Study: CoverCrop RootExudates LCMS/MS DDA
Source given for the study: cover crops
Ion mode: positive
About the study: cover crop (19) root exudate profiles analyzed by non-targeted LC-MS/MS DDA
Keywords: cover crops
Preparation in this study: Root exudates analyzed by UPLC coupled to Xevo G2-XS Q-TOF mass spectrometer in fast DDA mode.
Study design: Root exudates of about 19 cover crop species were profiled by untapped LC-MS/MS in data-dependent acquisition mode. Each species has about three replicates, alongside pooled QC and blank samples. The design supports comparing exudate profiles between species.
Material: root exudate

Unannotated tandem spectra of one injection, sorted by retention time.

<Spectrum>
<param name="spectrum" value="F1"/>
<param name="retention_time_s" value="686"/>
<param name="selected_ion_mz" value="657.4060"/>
<mz>184.0700 184.0836 616.4593 515.2280 133.0881 328.3054 242.9437 370.9828 519.9756 639.3448</mz>
<rel>100 30 21 20 19 16 15 14 14 14</rel>
</Spectrum>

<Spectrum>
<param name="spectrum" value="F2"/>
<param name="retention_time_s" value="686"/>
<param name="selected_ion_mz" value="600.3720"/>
<mz>89.0600 374.3114 510.3366 247.1032 562.5771 133.0894 374.2991 385.1911 446.7690 462.7893</mz>
<rel>100 73 63 55 45 43 41 34 31 31</rel>
</Spectrum>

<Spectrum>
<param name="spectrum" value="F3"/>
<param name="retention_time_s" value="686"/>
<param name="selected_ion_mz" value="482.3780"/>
<mz>441.2685 441.2867 440.2727 442.2707 442.2945 89.0618 329.1563 442.3103 440.2502 330.1511</mz>
<rel>100 55 17 16 11 10 9 9 8 7</rel>
</Spectrum>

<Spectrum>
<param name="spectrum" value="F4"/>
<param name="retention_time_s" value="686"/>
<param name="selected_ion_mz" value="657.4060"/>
<mz>184.0757 616.4316 135.0066 479.3356 89.0602 276.1440 343.1222 611.3506 614.2677 642.9486</mz>
<rel>100 27 21 19 15 14 12 11 11 10</rel>
</Spectrum>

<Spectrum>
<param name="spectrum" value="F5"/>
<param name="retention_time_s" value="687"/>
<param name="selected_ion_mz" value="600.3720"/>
<mz>600.3780 306.1986 133.0906 404.2073 224.1154 261.2072 371.1413 263.0360 164.1122 266.1896</mz>
<rel>100 52 51 39 32 31 31 29 26 25</rel>
</Spectrum>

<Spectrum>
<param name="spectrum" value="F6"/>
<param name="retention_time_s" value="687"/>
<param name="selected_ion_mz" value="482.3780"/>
<mz>441.2754 329.1444 440.2581 234.0723 315.1565 442.2650 90.0615 202.0032 317.1634 328.1422</mz>
<rel>100 18 10 7 6 6 5 4 3 3</rel>
</Spectrum>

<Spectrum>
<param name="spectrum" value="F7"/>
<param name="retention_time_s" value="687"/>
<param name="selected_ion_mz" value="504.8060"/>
<mz>405.8073 255.0757 288.2330 201.0692 391.2385 415.4868 100.1085 365.2093 394.2799 170.1506</mz>
<rel>100 65 63 60 55 55 53 50 50 48</rel>
</Spectrum>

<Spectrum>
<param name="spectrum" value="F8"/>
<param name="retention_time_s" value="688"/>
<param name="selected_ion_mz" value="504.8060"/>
<mz>375.0893 417.2676 382.7813 461.7886 465.3007 294.8457 289.0675 328.2403 281.0547 322.3541</mz>
<rel>100 95 85 81 81 73 68 68 63 63</rel>
</Spectrum>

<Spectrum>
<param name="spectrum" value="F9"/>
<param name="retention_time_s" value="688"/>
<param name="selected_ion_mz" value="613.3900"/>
<mz>133.0805 540.5049 301.9010 473.3384 89.0577 523.3627 530.3286 115.0770 484.3437 218.1170</mz>
<rel>100 94 84 78 74 70 54 50 50 48</rel>
</Spectrum>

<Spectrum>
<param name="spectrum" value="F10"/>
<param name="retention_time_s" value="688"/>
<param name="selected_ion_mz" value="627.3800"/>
<mz>627.3775 133.0841 133.0928 177.1116 538.1140 287.9985 613.6433 368.1599 502.9357 147.1030</mz>
<rel>100 47 44 44 40 38 38 31 30 24</rel>
</Spectrum>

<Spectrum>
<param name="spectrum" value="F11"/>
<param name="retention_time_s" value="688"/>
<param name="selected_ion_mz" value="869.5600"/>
<mz>869.5472 811.4170 312.1951 719.4810 609.4968 631.2303 682.3546 752.3666 728.5211 719.5079</mz>
<rel>100 35 28 21 18 18 18 18 16 16</rel>
</Spectrum>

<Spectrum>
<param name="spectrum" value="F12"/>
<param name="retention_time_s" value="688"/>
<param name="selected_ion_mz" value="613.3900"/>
<mz>566.3060 216.1288 242.8779 231.1637 376.3646 439.2549 545.4332 428.1393 216.9287 207.0625</mz>
<rel>100 87 85 78 72 70 70 65 63 61</rel>
</Spectrum>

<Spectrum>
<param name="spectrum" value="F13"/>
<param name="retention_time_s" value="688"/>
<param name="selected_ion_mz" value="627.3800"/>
<mz>199.1008 342.1628 415.2576 418.8554 111.1154 344.8951 500.3776 155.1859 586.8715 267.1255</mz>
<rel>100 86 72 67 63 63 63 60 60 58</rel>
</Spectrum>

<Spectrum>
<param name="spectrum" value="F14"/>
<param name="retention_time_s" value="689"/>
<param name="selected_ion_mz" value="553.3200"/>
<mz>525.3532 525.3350 416.2949 282.0519 231.0972 187.0451 454.4576 426.2547 323.1747 508.3853</mz>
<rel>100 96 82 73 71 65 65 63 57 57</rel>
</Spectrum>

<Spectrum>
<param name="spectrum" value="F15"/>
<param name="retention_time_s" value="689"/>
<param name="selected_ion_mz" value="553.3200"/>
<mz>525.8651 525.3456 372.1257 513.3121 496.2701 515.3629 71.0848 132.0998 352.8494 519.7612</mz>
<rel>100 88 63 55 45 41 40 40 36 34</rel>
</Spectrum>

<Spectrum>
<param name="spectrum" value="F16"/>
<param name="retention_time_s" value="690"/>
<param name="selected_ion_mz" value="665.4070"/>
<mz>665.4135 622.3109 379.2656 425.9688 645.3406 89.0582 443.2775 357.2308 363.1751 585.7263</mz>
<rel>100 9 5 5 4 4 4 4 4 4</rel>
</Spectrum>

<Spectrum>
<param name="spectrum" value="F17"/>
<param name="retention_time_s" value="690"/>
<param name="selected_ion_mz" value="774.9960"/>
<mz>775.0018 633.4700 686.9464 766.8503 768.9948 582.4083 688.0254 647.7852 178.1205 170.0889</mz>
<rel>100 6 6 4 4 4 4 4 3 3</rel>
</Spectrum>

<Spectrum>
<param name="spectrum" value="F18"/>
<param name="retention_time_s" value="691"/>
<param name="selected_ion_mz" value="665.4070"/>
<mz>129.0926 524.4954 582.0099 423.2718 437.2898 549.0312 357.1404 621.7110 330.2398 100.1166</mz>
<rel>100 95 71 53 50 50 47 47 42 40</rel>
</Spectrum>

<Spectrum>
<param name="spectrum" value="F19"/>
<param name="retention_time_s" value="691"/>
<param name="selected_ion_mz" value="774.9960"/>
<mz>775.0022 390.1982 766.4858 576.9314 408.9565 503.1428 671.4848 184.0689 684.7657 176.1330</mz>
<rel>100 7 5 4 4 3 3 3 3 3</rel>
</Spectrum>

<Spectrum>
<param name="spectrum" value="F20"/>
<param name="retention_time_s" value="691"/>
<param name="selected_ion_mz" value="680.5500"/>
<mz>210.0921 348.1973 576.3875 665.4518 503.7849 628.2963 175.0374 297.1642 451.4831 668.7281</mz>
<rel>100 100 93 80 75 64 57 57 57 57</rel>
</Spectrum>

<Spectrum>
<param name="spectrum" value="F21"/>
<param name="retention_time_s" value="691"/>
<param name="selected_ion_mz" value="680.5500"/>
<mz>406.2158 366.8327 675.2963 112.1167 224.9447 555.8598 631.9053 314.2494 569.0225 638.4329</mz>
<rel>100 92 87 70 70 62 62 60 60 60</rel>
</Spectrum>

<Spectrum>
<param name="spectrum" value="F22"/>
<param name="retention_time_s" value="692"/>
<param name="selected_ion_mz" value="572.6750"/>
<mz>263.1785 191.1317 526.1724 256.1866 287.2077 439.3007 450.2110 158.0890 384.1446 496.1327</mz>
<rel>100 81 76 66 66 66 66 63 63 63</rel>
</Spectrum>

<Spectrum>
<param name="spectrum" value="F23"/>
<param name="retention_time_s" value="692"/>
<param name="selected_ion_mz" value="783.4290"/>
<mz>783.4402 423.9529 582.3569 195.0031 743.9697 284.9428 577.0709 285.1766 694.3956 712.4893</mz>
<rel>100 11 10 7 7 6 6 5 5 5</rel>
</Spectrum>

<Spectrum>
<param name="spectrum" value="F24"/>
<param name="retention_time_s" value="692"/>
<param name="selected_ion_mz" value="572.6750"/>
<mz>513.8726 342.7756 564.4095 238.1867 485.3866 553.3484 489.9671 534.3485 371.2226 515.2868</mz>
<rel>100 63 57 41 39 36 35 34 29 29</rel>
</Spectrum>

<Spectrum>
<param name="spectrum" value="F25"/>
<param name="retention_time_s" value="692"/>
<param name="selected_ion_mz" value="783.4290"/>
<mz>783.4305 147.1037 483.0051 665.8043 774.3964 140.0761 612.9450 748.3902 752.3607 721.3293</mz>
<rel>100 9 8 8 8 8 6 6 6 6</rel>
</Spectrum>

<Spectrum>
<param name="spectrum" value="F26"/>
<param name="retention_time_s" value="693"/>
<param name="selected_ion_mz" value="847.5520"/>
<mz>847.5527 479.0903 437.4959 652.5621 315.2850 500.5331 761.9796 585.6871 814.8832 804.9850</mz>
<rel>100 15 11 10 9 8 8 7 7 6</rel>
</Spectrum>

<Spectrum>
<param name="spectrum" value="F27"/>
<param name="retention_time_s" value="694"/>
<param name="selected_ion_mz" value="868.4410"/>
<mz>868.4440 344.8964 866.5253 806.5856 580.3613 822.3393 486.2010 822.5209 776.6934 587.3581</mz>
<rel>100 6 6 4 4 4 4 4 4 3</rel>
</Spectrum>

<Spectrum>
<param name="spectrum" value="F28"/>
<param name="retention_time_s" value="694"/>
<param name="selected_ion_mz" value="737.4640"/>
<mz>737.4570 596.0455 654.5037 184.0739 422.9885 225.9786 477.2791 656.9708 666.1940 608.3675</mz>
<rel>100 36 36 33 33 29 28 25 23 20</rel>
</Spectrum>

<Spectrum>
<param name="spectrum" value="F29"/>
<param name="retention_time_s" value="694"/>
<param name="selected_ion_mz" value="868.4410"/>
<mz>868.4313 839.1656 502.8408 131.1083 646.8115 789.4227 827.0005 330.8214 365.1786 261.1493</mz>
<rel>100 10 7 6 6 6 5 5 5 5</rel>
</Spectrum>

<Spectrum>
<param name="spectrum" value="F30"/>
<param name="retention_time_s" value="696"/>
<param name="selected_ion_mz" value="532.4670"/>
<mz>267.2108 448.2602 492.7597 190.9790 333.2224 491.1856 109.0662 269.0851 421.2154 118.0675</mz>
<rel>100 77 55 42 42 42 41 39 39 37</rel>
</Spectrum>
